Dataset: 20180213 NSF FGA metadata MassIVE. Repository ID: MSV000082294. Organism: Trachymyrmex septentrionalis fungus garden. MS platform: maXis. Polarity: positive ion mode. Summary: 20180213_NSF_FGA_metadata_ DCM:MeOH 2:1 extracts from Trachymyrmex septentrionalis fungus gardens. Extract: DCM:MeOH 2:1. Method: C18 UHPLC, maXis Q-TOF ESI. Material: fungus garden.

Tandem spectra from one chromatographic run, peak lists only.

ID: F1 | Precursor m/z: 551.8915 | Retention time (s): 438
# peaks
	175.132 | 38
	200.095 | 24
	233.181 | 32
	255.204 | 26
	260.114 | 25
	331.215 | 46
	340.318 | 44
	380.332 | 25
	389.255 | 100
	447.294 | 32
	497.279 | 29
	505.353 | 29
	506.369 | 30
	545.391 | 32
//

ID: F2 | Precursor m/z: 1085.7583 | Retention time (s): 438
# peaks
	157.109 | 5
	158.111 | 5
	176.133 | 5
	177.090 | 4
	365.182 | 5
	497.275 | 8
	590.795 | 5
	666.646 | 9
	667.665 | 6
	719.182 | 5
	765.461 | 4
	824.492 | 4
	914.434 | 4
	1085.762 | 100
//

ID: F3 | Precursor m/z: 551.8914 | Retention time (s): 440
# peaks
	133.046 | 41
	144.079 | 37
	177.118 | 32
	206.133 | 33
	267.159 | 30
	273.201 | 35
	313.190 | 30
	340.324 | 100
	429.267 | 32
	447.297 | 51
	447.341 | 30
	460.302 | 30
	481.282 | 45
	505.369 | 30
//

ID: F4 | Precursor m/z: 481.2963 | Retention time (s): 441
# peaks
	133.098 | 9
	135.941 | 7
	150.071 | 6
	193.119 | 6
	243.099 | 8
	253.088 | 7
	270.131 | 6
	337.195 | 7
	355.223 | 100
	356.218 | 52
	356.275 | 13
	357.267 | 11
	418.173 | 6
	479.230 | 6
//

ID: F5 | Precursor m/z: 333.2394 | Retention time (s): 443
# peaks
	109.100 | 11
	119.083 | 10
	121.099 | 10
	145.099 | 8
	149.129 | 8
	165.087 | 12
	168.028 | 9
	172.101 | 9
	184.224 | 11
	191.106 | 9
	195.090 | 14
	200.877 | 9
	224.128 | 100
	295.213 | 9
//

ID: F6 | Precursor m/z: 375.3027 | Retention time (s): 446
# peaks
	133.097 | 19
	157.102 | 23
	176.105 | 23
	207.117 | 21
	208.176 | 19
	209.129 | 32
	239.052 | 18
	249.161 | 50
	250.170 | 31
	263.176 | 16
	276.179 | 16
	335.165 | 39
	352.163 | 17
	375.302 | 100
//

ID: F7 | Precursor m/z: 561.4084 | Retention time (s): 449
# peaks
	99.076 | 12
	117.088 | 35
	125.093 | 11
	128.063 | 11
	151.145 | 16
	157.115 | 17
	175.127 | 15
	233.177 | 14
	239.141 | 100
	240.147 | 16
	263.232 | 16
	343.201 | 23
	344.207 | 25
	367.269 | 14
//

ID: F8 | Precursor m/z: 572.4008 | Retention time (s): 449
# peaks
	117.091 | 46
	175.128 | 34
	233.171 | 26
	266.138 | 21
	313.204 | 26
	331.208 | 40
	371.244 | 18
	389.249 | 100
	447.295 | 60
	451.300 | 14
	505.335 | 58
	506.345 | 24
	563.374 | 29
	569.449 | 15
//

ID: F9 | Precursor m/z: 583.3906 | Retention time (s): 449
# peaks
	117.089 | 5
	175.130 | 11
	186.122 | 2
	233.174 | 3
	243.207 | 2
	283.264 | 3
	331.215 | 3
	447.285 | 3
	448.303 | 3
	505.332 | 4
	506.346 | 2
	558.033 | 3
	580.869 | 2
	583.391 | 100
//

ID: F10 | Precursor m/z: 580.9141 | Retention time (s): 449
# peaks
	115.080 | 44
	117.089 | 50
	132.101 | 30
	175.130 | 43
	186.123 | 87
	233.176 | 66
	313.195 | 50
	331.205 | 44
	389.246 | 100
	447.299 | 72
	448.280 | 47
	505.333 | 59
	540.023 | 37
	579.312 | 36
//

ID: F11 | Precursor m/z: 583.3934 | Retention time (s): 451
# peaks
	117.088 | 5
	206.139 | 2
	259.238 | 3
	271.155 | 2
	281.167 | 2
	313.185 | 1
	331.208 | 2
	389.249 | 5
	429.276 | 2
	447.288 | 4
	505.328 | 2
	558.014 | 2
	580.895 | 2
	583.392 | 100
//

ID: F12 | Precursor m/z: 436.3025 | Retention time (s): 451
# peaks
	98.979 | 15
	107.084 | 13
	133.101 | 14
	135.115 | 26
	177.167 | 21
	184.052 | 11
	188.148 | 11
	189.163 | 22
	212.047 | 16
	249.092 | 11
	259.241 | 42
	324.176 | 24
	325.125 | 14
	436.305 | 100
//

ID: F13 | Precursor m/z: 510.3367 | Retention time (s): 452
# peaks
	105.065 | 12
	135.080 | 20
	163.068 | 13
	182.092 | 13
	191.141 | 100
	192.146 | 30
	197.081 | 18
	205.132 | 13
	210.074 | 13
	228.082 | 14
	265.158 | 13
	277.144 | 16
	343.201 | 47
	381.242 | 12
//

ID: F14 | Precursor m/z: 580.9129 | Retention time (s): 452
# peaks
	117.088 | 100
	124.048 | 33
	157.104 | 43
	175.132 | 96
	216.195 | 38
	313.194 | 81
	331.202 | 65
	389.245 | 78
	412.193 | 31
	447.290 | 77
	505.330 | 42
	512.231 | 38
	561.374 | 49
	579.393 | 32
//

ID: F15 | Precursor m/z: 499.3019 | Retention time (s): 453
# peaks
	105.034 | 5
	105.067 | 5
	133.066 | 5
	163.113 | 10
	165.086 | 12
	181.114 | 13
	182.127 | 11
	211.163 | 6
	236.124 | 16
	237.142 | 6
	253.185 | 5
	284.253 | 6
	497.312 | 6
	499.304 | 100
//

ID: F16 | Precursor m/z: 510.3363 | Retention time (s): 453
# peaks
	103.054 | 16
	105.068 | 18
	119.045 | 13
	161.097 | 19
	191.142 | 90
	193.048 | 14
	217.156 | 13
	223.141 | 14
	239.143 | 100
	240.154 | 24
	281.153 | 24
	295.204 | 19
	296.205 | 20
	343.203 | 38
//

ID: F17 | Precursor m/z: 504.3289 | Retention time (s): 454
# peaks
	161.062 | 15
	172.075 | 13
	185.098 | 13
	214.092 | 13
	223.142 | 14
	231.173 | 15
	236.127 | 21
	300.044 | 17
	390.187 | 20
	392.210 | 44
	393.203 | 17
	444.301 | 27
	447.266 | 15
	504.328 | 100
//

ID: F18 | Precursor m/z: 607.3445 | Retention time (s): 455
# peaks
	95.045 | 4
	125.067 | 3
	147.113 | 2
	177.971 | 3
	199.118 | 2
	263.106 | 3
	333.140 | 2
	379.174 | 8
	380.114 | 4
	413.227 | 4
	435.221 | 5
	551.319 | 3
	561.341 | 3
	607.341 | 100
//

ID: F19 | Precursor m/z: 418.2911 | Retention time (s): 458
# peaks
	105.068 | 7
	150.969 | 8
	166.995 | 8
	175.119 | 7
	197.099 | 18
	209.018 | 7
	215.065 | 7
	232.095 | 8
	237.147 | 7
	260.009 | 9
	306.169 | 26
	307.167 | 10
	364.084 | 13
	418.296 | 100
//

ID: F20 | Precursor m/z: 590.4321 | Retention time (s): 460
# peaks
	101.104 | 29
	108.082 | 55
	117.089 | 78
	139.072 | 28
	175.134 | 34
	233.124 | 28
	234.144 | 56
	251.194 | 39
	280.155 | 49
	298.178 | 32
	528.338 | 39
	530.349 | 100
	531.344 | 37
	588.353 | 81
//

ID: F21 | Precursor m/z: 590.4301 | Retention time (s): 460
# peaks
	99.082 | 24
	115.073 | 27
	117.087 | 60
	157.119 | 46
	175.131 | 89
	204.155 | 24
	234.186 | 22
	244.132 | 22
	280.154 | 87
	436.298 | 24
	483.357 | 32
	497.320 | 30
	530.345 | 100
	588.346 | 39
//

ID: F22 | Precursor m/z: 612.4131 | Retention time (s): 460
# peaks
	117.092 | 4
	175.129 | 3
	183.181 | 2
	233.170 | 3
	331.207 | 2
	371.238 | 2
	389.254 | 3
	425.347 | 2
	447.286 | 2
	448.305 | 3
	505.328 | 5
	505.360 | 3
	609.277 | 3
	612.409 | 100
//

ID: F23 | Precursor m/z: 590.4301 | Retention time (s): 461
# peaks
	108.088 | 24
	117.090 | 100
	157.119 | 61
	175.130 | 73
	233.174 | 45
	262.145 | 30
	280.155 | 46
	309.225 | 24
	367.264 | 26
	530.340 | 69
	531.341 | 47
	587.405 | 28
	588.360 | 23
	588.409 | 26
//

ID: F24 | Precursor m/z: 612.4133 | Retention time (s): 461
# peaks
	123.081 | 1
	233.175 | 3
	254.156 | 1
	280.165 | 1
	283.256 | 3
	287.146 | 1
	371.242 | 1
	389.252 | 2
	390.268 | 2
	447.289 | 3
	449.317 | 1
	505.331 | 3
	516.364 | 1
	612.413 | 100
//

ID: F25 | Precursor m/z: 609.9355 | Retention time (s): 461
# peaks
	101.096 | 25
	117.089 | 34
	175.131 | 36
	283.260 | 22
	313.197 | 34
	389.247 | 84
	390.254 | 40
	447.293 | 100
	503.317 | 43
	505.335 | 60
	506.338 | 28
	563.379 | 37
	607.355 | 84
	608.350 | 33
//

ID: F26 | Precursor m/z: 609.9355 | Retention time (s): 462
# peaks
	117.087 | 71
	217.098 | 40
	284.285 | 40
	331.215 | 65
	389.246 | 100
	447.271 | 82
	447.310 | 83
	448.300 | 36
	505.322 | 79
	505.350 | 78
	545.374 | 37
	563.383 | 54
	607.333 | 52
	607.365 | 42
//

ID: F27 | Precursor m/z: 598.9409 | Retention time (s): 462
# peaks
	117.090 | 63
	157.098 | 16
	157.126 | 45
	175.131 | 53
	215.165 | 18
	233.172 | 29
	239.090 | 24
	313.198 | 21
	331.206 | 39
	389.252 | 100
	447.292 | 87
	487.331 | 16
	505.336 | 48
	563.375 | 49
//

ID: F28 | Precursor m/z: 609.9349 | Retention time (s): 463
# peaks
	118.098 | 28
	157.121 | 44
	175.139 | 35
	283.265 | 29
	354.189 | 29
	389.253 | 48
	447.295 | 44
	448.291 | 53
	449.297 | 27
	505.339 | 25
	506.335 | 26
	563.378 | 37
	607.346 | 100
	608.411 | 33
//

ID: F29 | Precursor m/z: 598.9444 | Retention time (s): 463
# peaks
	117.089 | 38
	167.991 | 22
	175.127 | 42
	233.172 | 74
	301.212 | 28
	313.192 | 27
	331.209 | 28
	341.247 | 22
	389.250 | 100
	429.283 | 21
	447.287 | 63
	448.293 | 27
	505.336 | 56
	563.371 | 49
//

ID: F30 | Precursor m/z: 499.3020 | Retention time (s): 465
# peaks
	123.009 | 2
	149.058 | 2
	165.977 | 3
	167.992 | 4
	168.992 | 3
	184.069 | 3
	206.128 | 2
	236.152 | 2
	243.123 | 2
	268.140 | 2
	306.184 | 3
	335.175 | 2
	335.215 | 14
	499.300 | 100
//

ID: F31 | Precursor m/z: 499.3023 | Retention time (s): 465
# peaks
	148.118 | 4
	202.159 | 4
	219.111 | 4
	253.190 | 4
	300.199 | 4
	313.280 | 4
	318.138 | 4
	335.223 | 16
	345.358 | 4
	375.789 | 4
	387.218 | 5
	496.307 | 4
	497.327 | 4
	499.301 | 100
//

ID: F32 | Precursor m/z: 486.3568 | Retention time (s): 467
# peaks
	109.063 | 8
	121.103 | 13
	125.130 | 7
	135.117 | 7
	147.120 | 8
	149.128 | 28
	191.103 | 14
	200.063 | 7
	219.206 | 29
	227.141 | 9
	245.161 | 9
	315.229 | 100
	316.233 | 23
	433.244 | 7
//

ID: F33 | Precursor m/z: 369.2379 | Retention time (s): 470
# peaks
	109.059 | 2
	121.065 | 7
	121.100 | 3
	149.093 | 18
	166.984 | 10
	167.992 | 11
	191.141 | 4
	260.019 | 43
	316.017 | 2
	316.082 | 100
	369.235 | 2
//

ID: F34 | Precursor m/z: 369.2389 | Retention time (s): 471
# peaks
	105.067 | 5
	119.011 | 5
	121.064 | 18
	133.086 | 5
	135.114 | 5
	149.095 | 33
	166.985 | 17
	167.992 | 13
	191.144 | 8
	241.182 | 5
	260.017 | 37
	266.037 | 4
	281.046 | 6
	316.081 | 100
//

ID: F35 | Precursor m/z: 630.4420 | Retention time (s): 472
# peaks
	117.091 | 86
	157.119 | 38
	175.132 | 51
	186.122 | 46
	233.173 | 55
	313.195 | 45
	371.244 | 31
	389.249 | 72
	447.290 | 87
	448.293 | 31
	505.334 | 100
	506.344 | 49
	563.375 | 62
	621.412 | 35
//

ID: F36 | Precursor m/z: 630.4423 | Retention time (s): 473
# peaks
	117.090 | 99
	175.132 | 65
	233.171 | 34
	313.198 | 28
	331.211 | 30
	389.249 | 81
	390.253 | 16
	447.293 | 100
	448.292 | 19
	503.317 | 16
	505.333 | 80
	561.359 | 18
	563.367 | 50
	621.419 | 18
//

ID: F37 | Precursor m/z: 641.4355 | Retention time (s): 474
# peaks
	153.006 | 2
	175.132 | 2
	233.173 | 4
	311.288 | 2
	389.253 | 6
	447.222 | 2
	447.298 | 4
	505.331 | 2
	506.343 | 2
	545.347 | 2
	563.376 | 2
	564.381 | 3
	639.404 | 2
	641.436 | 100
//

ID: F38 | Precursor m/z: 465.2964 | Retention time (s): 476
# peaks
	131.045 | 3
	149.095 | 6
	167.104 | 3
	191.108 | 4
	232.134 | 3
	250.133 | 6
	251.122 | 3
	306.202 | 2
	352.215 | 2
	355.215 | 3
	357.241 | 50
	358.245 | 6
	463.282 | 5
	465.299 | 100
//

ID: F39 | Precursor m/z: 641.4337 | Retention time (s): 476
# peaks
	109.097 | 3
	133.083 | 2
	167.090 | 2
	181.040 | 3
	299.893 | 2
	313.194 | 4
	447.288 | 6
	447.401 | 3
	497.136 | 3
	505.352 | 3
	563.376 | 3
	574.492 | 3
	619.403 | 3
	641.436 | 100
//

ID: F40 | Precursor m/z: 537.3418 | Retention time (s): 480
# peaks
	180.087 | 29
	193.049 | 30
	195.061 | 35
	213.069 | 24
	214.076 | 23
	250.165 | 23
	254.137 | 22
	262.116 | 24
	282.277 | 23
	363.173 | 22
	365.194 | 20
	377.198 | 21
	535.309 | 36
	537.334 | 100
//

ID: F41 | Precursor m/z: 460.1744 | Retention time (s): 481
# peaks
	105.069 | 13
	147.075 | 10
	209.129 | 28
	222.098 | 6
	237.127 | 100
	237.166 | 5
	238.128 | 20
	256.072 | 5
	279.174 | 9
	293.188 | 13
	294.191 | 11
	356.111 | 33
	357.115 | 16
	460.173 | 12
//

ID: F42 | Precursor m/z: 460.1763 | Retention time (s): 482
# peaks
	105.066 | 15
	121.066 | 17
	161.093 | 14
	163.141 | 14
	195.084 | 19
	209.096 | 24
	209.133 | 38
	215.137 | 35
	237.125 | 100
	238.127 | 40
	293.184 | 45
	294.205 | 24
	300.053 | 14
	356.117 | 45
//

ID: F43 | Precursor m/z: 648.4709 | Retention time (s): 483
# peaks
	115.077 | 48
	117.090 | 36
	159.138 | 16
	167.129 | 18
	175.126 | 100
	198.865 | 18
	217.169 | 17
	233.173 | 42
	251.186 | 18
	289.220 | 16
	292.213 | 20
	322.876 | 15
	324.329 | 31
	645.555 | 17
//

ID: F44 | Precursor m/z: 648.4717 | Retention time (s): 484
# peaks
	108.087 | 35
	117.088 | 100
	157.115 | 60
	159.138 | 23
	175.128 | 68
	233.172 | 48
	324.326 | 22
	367.266 | 47
	375.197 | 19
	407.295 | 26
	645.441 | 19
	645.483 | 24
	646.271 | 21
	646.429 | 48
//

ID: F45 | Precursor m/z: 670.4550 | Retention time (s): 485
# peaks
	175.128 | 3
	186.122 | 3
	255.152 | 2
	273.183 | 4
	331.212 | 2
	389.247 | 5
	447.238 | 2
	447.280 | 2
	505.344 | 4
	506.334 | 2
	563.377 | 3
	575.497 | 5
	622.027 | 3
	670.459 | 100
//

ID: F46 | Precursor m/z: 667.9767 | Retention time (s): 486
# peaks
	99.080 | 14
	117.088 | 54
	175.129 | 36
	186.120 | 15
	331.205 | 20
	353.226 | 21
	389.247 | 19
	447.293 | 35
	448.298 | 21
	562.394 | 13
	563.365 | 13
	621.411 | 16
	622.039 | 100
	623.026 | 21
//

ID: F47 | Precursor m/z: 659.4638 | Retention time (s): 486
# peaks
	117.089 | 48
	175.130 | 38
	233.170 | 51
	313.200 | 35
	343.203 | 27
	389.247 | 72
	445.276 | 40
	447.292 | 100
	505.331 | 56
	506.326 | 26
	563.372 | 85
	564.378 | 22
	621.412 | 45
	622.431 | 32
//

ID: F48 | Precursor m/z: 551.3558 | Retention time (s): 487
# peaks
	167.990 | 24
	168.978 | 12
	169.045 | 13
	184.074 | 11
	185.079 | 31
	186.083 | 21
	200.974 | 12
	224.138 | 11
	236.180 | 11
	238.083 | 11
	439.218 | 18
	491.350 | 15
	549.332 | 12
	551.355 | 100
//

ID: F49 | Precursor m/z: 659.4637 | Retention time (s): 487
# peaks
	117.088 | 100
	175.128 | 24
	233.177 | 32
	313.193 | 52
	343.203 | 58
	389.245 | 93
	390.248 | 34
	447.290 | 86
	503.318 | 28
	505.336 | 56
	506.332 | 32
	563.378 | 29
	563.405 | 28
	621.415 | 52
//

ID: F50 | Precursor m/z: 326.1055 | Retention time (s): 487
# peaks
	165.977 | 25
	166.984 | 25
	167.984 | 3
	168.986 | 5
	191.175 | 3
	199.807 | 3
	199.963 | 100
	200.966 | 21
	201.961 | 5
	223.203 | 3
	242.245 | 20
	256.262 | 5
	284.294 | 3
	324.319 | 5
//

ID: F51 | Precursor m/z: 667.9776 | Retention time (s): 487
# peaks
	137.007 | 10
	157.123 | 11
	175.129 | 31
	255.163 | 11
	283.251 | 11
	389.250 | 11
	447.290 | 18
	497.313 | 11
	505.326 | 19
	563.379 | 11
	622.032 | 100
	623.032 | 12
	665.420 | 11
	666.430 | 13
//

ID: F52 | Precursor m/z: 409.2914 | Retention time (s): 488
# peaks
	119.081 | 25
	149.129 | 16
	167.988 | 19
	175.110 | 14
	185.059 | 19
	269.048 | 14
	285.179 | 16
	290.206 | 17
	297.166 | 63
	297.210 | 23
	343.188 | 16
	393.249 | 18
	393.310 | 19
	409.290 | 100
//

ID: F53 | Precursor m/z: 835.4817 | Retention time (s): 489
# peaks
	207.140 | 2
	229.140 | 3
	235.122 | 3
	239.093 | 2
	250.177 | 2
	312.289 | 2
	406.332 | 4
	409.075 | 2
	409.288 | 4
	411.201 | 3
	451.328 | 2
	575.514 | 6
	777.478 | 3
	835.487 | 100
//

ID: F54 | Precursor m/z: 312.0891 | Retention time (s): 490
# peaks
	95.053 | 5
	138.965 | 6
	142.119 | 9
	161.064 | 7
	161.096 | 4
	165.978 | 23
	166.979 | 13
	167.991 | 100
	169.988 | 7
	199.966 | 8
	200.965 | 8
	202.977 | 4
	228.231 | 9
	310.308 | 66
//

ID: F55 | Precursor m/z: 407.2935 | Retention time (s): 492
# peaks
	129.066 | 14
	159.081 | 14
	187.072 | 26
	189.089 | 100
	190.096 | 15
	204.105 | 17
	216.107 | 15
	237.129 | 13
	241.119 | 16
	269.142 | 18
	281.159 | 24
	294.153 | 14
	322.191 | 14
	407.291 | 28
//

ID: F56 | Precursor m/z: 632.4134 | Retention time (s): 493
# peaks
	133.097 | 6
	191.146 | 5
	211.094 | 6
	262.139 | 6
	266.137 | 8
	308.152 | 7
	460.265 | 10
	516.344 | 5
	520.286 | 9
	570.381 | 5
	572.381 | 18
	572.419 | 10
	573.400 | 6
	632.418 | 100
//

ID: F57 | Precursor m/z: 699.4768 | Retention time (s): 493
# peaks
	138.952 | 3
	175.133 | 7
	199.070 | 4
	217.103 | 5
	233.169 | 5
	311.284 | 7
	331.212 | 7
	334.181 | 4
	377.197 | 4
	389.241 | 6
	429.093 | 3
	505.337 | 4
	680.471 | 4
	699.480 | 100
//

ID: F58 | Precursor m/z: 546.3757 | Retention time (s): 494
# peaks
	137.058 | 12
	165.050 | 34
	183.064 | 30
	191.139 | 13
	208.073 | 9
	295.211 | 11
	377.192 | 14
	432.232 | 14
	434.251 | 30
	437.213 | 13
	490.313 | 15
	543.429 | 11
	544.362 | 18
	546.378 | 100
//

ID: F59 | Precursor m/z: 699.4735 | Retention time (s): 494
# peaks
	117.084 | 5
	233.178 | 4
	311.295 | 4
	331.214 | 4
	389.258 | 5
	447.288 | 5
	449.306 | 3
	505.328 | 4
	507.333 | 4
	562.360 | 3
	621.422 | 4
	696.442 | 3
	697.344 | 3
	699.473 | 100
//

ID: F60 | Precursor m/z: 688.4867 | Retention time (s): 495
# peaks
	115.076 | 24
	117.088 | 59
	175.131 | 47
	233.174 | 42
	331.204 | 41
	389.245 | 62
	429.279 | 28
	447.292 | 100
	448.288 | 30
	505.342 | 64
	563.375 | 51
	564.383 | 24
	621.417 | 40
	679.452 | 30
//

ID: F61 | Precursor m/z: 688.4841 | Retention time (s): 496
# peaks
	117.089 | 100
	157.121 | 44
	175.129 | 52
	233.173 | 98
	255.158 | 25
	331.211 | 41
	332.214 | 33
	371.237 | 25
	389.246 | 86
	447.288 | 90
	505.338 | 91
	563.379 | 69
	619.390 | 25
	679.457 | 48
//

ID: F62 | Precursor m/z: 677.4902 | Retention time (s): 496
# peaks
	108.082 | 23
	115.070 | 33
	117.085 | 34
	157.120 | 35
	175.131 | 54
	233.171 | 39
	292.146 | 12
	310.126 | 11
	338.348 | 15
	367.255 | 13
	465.252 | 16
	674.457 | 100
	675.463 | 51
	675.529 | 12
//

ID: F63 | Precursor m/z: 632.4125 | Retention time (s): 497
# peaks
	205.121 | 15
	239.122 | 16
	248.123 | 60
	251.126 | 18
	260.123 | 23
	266.139 | 56
	293.173 | 100
	300.057 | 15
	301.183 | 15
	330.249 | 15
	358.078 | 16
	460.271 | 22
	477.322 | 19
	632.404 | 97
//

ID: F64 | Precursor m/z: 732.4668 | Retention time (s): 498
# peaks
	184.071 | 7
	260.166 | 22
	278.173 | 7
	288.153 | 10
	306.168 | 26
	324.186 | 7
	392.319 | 5
	448.197 | 6
	560.319 | 5
	612.409 | 6
	672.456 | 26
	673.450 | 20
	729.926 | 5
	732.462 | 100
//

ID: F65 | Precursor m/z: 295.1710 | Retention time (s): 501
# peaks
	97.105 | 7
	105.067 | 30
	106.080 | 8
	133.061 | 69
	134.070 | 30
	135.024 | 9
	135.078 | 29
	137.043 | 14
	165.034 | 100
	166.036 | 17
	179.051 | 11
	183.045 | 7
	183.126 | 10
	187.107 | 7
//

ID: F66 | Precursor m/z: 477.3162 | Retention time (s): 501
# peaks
	97.105 | 19
	105.065 | 13
	128.070 | 12
	167.993 | 20
	171.069 | 13
	206.006 | 16
	210.149 | 15
	229.119 | 12
	229.159 | 12
	365.197 | 60
	365.237 | 12
	366.192 | 17
	420.151 | 13
	477.318 | 100
//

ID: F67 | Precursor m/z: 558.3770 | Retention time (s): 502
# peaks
	163.108 | 24
	190.118 | 42
	197.078 | 38
	208.132 | 20
	236.124 | 45
	254.143 | 48
	305.168 | 37
	334.124 | 31
	388.247 | 37
	446.248 | 34
	446.277 | 25
	448.263 | 75
	500.372 | 100
	558.370 | 54
//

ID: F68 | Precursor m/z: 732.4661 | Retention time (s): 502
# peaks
	184.076 | 7
	197.088 | 7
	288.156 | 19
	306.168 | 13
	500.293 | 7
	560.322 | 10
	563.355 | 6
	589.566 | 11
	672.452 | 29
	673.450 | 8
	728.486 | 8
	729.496 | 13
	730.000 | 6
	732.465 | 100
//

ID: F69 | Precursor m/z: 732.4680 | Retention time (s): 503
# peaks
	173.139 | 6
	184.072 | 17
	306.167 | 13
	324.180 | 7
	612.419 | 7
	620.335 | 9
	672.452 | 32
	673.453 | 17
	728.498 | 26
	728.998 | 27
	729.505 | 18
	730.012 | 15
	730.543 | 7
	732.466 | 100
//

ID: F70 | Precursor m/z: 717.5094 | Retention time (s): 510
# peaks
	175.139 | 8
	282.276 | 9
	306.276 | 7
	352.356 | 32
	353.362 | 8
	364.358 | 56
	447.289 | 7
	505.334 | 9
	547.291 | 6
	575.500 | 100
	576.503 | 31
	577.517 | 19
	621.409 | 8
	679.454 | 6
//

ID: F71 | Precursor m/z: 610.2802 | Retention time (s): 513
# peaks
	105.068 | 4
	189.127 | 7
	217.125 | 4
	217.156 | 16
	277.161 | 4
	281.151 | 8
	289.083 | 3
	295.204 | 100
	296.207 | 24
	356.112 | 12
	358.108 | 3
	443.292 | 7
	607.435 | 3
	610.280 | 20
//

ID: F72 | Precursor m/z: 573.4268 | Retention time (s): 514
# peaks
	177.086 | 78
	193.115 | 29
	195.065 | 15
	220.078 | 17
	221.043 | 14
	224.132 | 12
	237.145 | 10
	248.095 | 19
	277.212 | 10
	331.232 | 27
	349.168 | 11
	359.227 | 18
	461.296 | 38
	573.420 | 100
//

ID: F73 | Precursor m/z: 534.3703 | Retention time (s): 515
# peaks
	209.099 | 7
	236.087 | 7
	251.088 | 8
	265.058 | 21
	273.155 | 6
	291.792 | 7
	321.123 | 54
	322.131 | 9
	363.787 | 8
	377.187 | 100
	378.190 | 21
	391.255 | 7
	433.245 | 53
	434.255 | 21
//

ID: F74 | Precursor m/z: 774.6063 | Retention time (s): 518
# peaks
	109.102 | 5
	147.112 | 7
	184.071 | 100
	205.198 | 5
	259.240 | 9
	276.266 | 21
	277.256 | 11
	282.276 | 11
	294.278 | 10
	300.286 | 7
	302.260 | 4
	575.503 | 5
	576.533 | 6
	595.540 | 6
//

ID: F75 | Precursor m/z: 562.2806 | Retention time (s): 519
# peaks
	189.125 | 7
	191.140 | 4
	231.177 | 4
	233.153 | 6
	247.204 | 100
	248.209 | 19
	251.050 | 3
	339.229 | 2
	356.114 | 10
	357.110 | 5
	395.292 | 5
	396.297 | 3
	506.211 | 3
	562.280 | 22
//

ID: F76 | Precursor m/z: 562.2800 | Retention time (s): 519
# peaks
	189.125 | 4
	191.141 | 4
	231.170 | 3
	233.150 | 6
	247.204 | 100
	248.208 | 19
	251.052 | 2
	356.112 | 14
	357.115 | 3
	395.288 | 6
	506.218 | 3
	562.279 | 21
//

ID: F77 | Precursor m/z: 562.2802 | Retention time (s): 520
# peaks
	147.079 | 3
	189.124 | 6
	191.143 | 4
	231.168 | 3
	233.151 | 5
	247.204 | 100
	248.207 | 10
	251.047 | 4
	316.080 | 3
	356.114 | 14
	377.188 | 3
	395.293 | 4
	506.224 | 4
	562.275 | 16
//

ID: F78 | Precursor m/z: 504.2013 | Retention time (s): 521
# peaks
	109.061 | 8
	169.981 | 9
	175.113 | 18
	186.093 | 12
	191.138 | 20
	192.150 | 14
	239.136 | 8
	251.045 | 100
	252.052 | 16
	291.103 | 8
	356.104 | 7
	377.182 | 17
	501.339 | 8
	504.196 | 15
//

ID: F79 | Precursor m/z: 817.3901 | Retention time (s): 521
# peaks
	161.132 | 9
	173.129 | 7
	176.134 | 9
	184.072 | 21
	379.749 | 8
	419.262 | 8
	426.363 | 8
	647.212 | 7
	649.392 | 100
	650.395 | 23
	651.399 | 7
	696.328 | 6
	737.531 | 7
	817.391 | 87
//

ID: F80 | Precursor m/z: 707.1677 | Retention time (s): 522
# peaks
	223.061 | 7
	225.058 | 10
	281.051 | 10
	287.012 | 6
	300.064 | 6
	301.017 | 6
	341.027 | 6
	355.069 | 11
	356.071 | 11
	357.070 | 7
	358.073 | 14
	361.031 | 7
	377.264 | 6
	707.173 | 100
//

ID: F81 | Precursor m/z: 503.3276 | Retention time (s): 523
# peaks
	155.106 | 10
	177.101 | 9
	211.154 | 9
	251.048 | 100
	252.050 | 10
	259.091 | 9
	287.194 | 10
	327.235 | 12
	334.152 | 10
	357.205 | 9
	379.201 | 11
	392.220 | 9
	500.490 | 9
	501.401 | 12
//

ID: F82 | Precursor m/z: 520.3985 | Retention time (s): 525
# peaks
	149.094 | 12
	181.122 | 5
	190.120 | 7
	191.104 | 21
	209.116 | 5
	219.100 | 7
	232.131 | 12
	250.143 | 100
	251.146 | 17
	278.135 | 22
	279.138 | 7
	296.147 | 19
	408.279 | 8
	520.395 | 39
//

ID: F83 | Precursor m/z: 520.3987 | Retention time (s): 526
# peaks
	149.094 | 11
	163.110 | 5
	190.120 | 19
	191.104 | 28
	209.119 | 12
	219.102 | 4
	232.129 | 9
	236.129 | 4
	250.142 | 100
	251.145 | 12
	278.138 | 34
	296.146 | 15
	408.275 | 21
	520.401 | 47
//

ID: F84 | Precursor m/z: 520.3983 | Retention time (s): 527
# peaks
	149.094 | 12
	163.107 | 6
	190.120 | 8
	191.105 | 23
	208.132 | 5
	209.115 | 9
	232.131 | 17
	250.142 | 100
	251.145 | 15
	278.138 | 19
	296.148 | 17
	408.276 | 10
	409.278 | 4
	520.396 | 18
//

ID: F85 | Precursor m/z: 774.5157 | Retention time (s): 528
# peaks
	117.088 | 9
	175.129 | 11
	184.072 | 34
	276.265 | 8
	288.154 | 11
	334.162 | 20
	335.165 | 9
	389.249 | 8
	447.286 | 18
	563.374 | 9
	714.491 | 17
	715.487 | 12
	772.500 | 8
	774.512 | 100
//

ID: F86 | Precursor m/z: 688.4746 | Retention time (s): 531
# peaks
	216.136 | 4
	244.131 | 10
	262.140 | 7
	280.156 | 4
	290.140 | 4
	308.148 | 13
	317.222 | 6
	515.310 | 5
	516.332 | 8
	576.346 | 15
	628.457 | 16
	629.456 | 9
	686.460 | 10
	688.478 | 100
//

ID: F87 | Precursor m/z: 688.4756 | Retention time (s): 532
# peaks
	216.098 | 6
	262.147 | 6
	306.133 | 4
	308.157 | 5
	309.152 | 4
	384.172 | 5
	516.323 | 10
	572.391 | 5
	576.352 | 9
	626.457 | 5
	628.453 | 22
	629.454 | 15
	686.461 | 17
	688.476 | 100
//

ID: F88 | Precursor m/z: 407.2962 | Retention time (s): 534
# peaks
	147.080 | 8
	165.036 | 8
	179.048 | 7
	181.067 | 17
	187.108 | 33
	188.116 | 20
	203.142 | 7
	221.099 | 100
	222.099 | 21
	235.112 | 8
	243.170 | 9
	284.295 | 9
	333.230 | 7
	407.297 | 26
//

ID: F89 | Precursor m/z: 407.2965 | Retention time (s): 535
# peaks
	123.113 | 11
	169.993 | 8
	184.134 | 11
	187.112 | 22
	188.121 | 8
	189.123 | 14
	193.194 | 8
	221.096 | 100
	224.095 | 8
	309.214 | 8
	333.229 | 9
	366.385 | 12
	367.396 | 9
	405.269 | 10
//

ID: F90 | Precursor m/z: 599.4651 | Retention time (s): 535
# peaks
	165.093 | 29
	177.081 | 70
	193.115 | 58
	217.105 | 26
	264.121 | 51
	319.227 | 92
	325.214 | 26
	376.177 | 43
	376.247 | 28
	468.194 | 25
	488.300 | 80
	490.314 | 54
	597.395 | 29
	599.462 | 100
//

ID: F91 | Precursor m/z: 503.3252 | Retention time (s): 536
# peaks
	147.058 | 7
	152.066 | 6
	167.995 | 6
	181.108 | 6
	207.137 | 5
	251.045 | 100
	252.051 | 9
	266.286 | 7
	306.246 | 6
	377.184 | 15
	378.193 | 6
	380.253 | 6
	500.296 | 6
	501.343 | 11
//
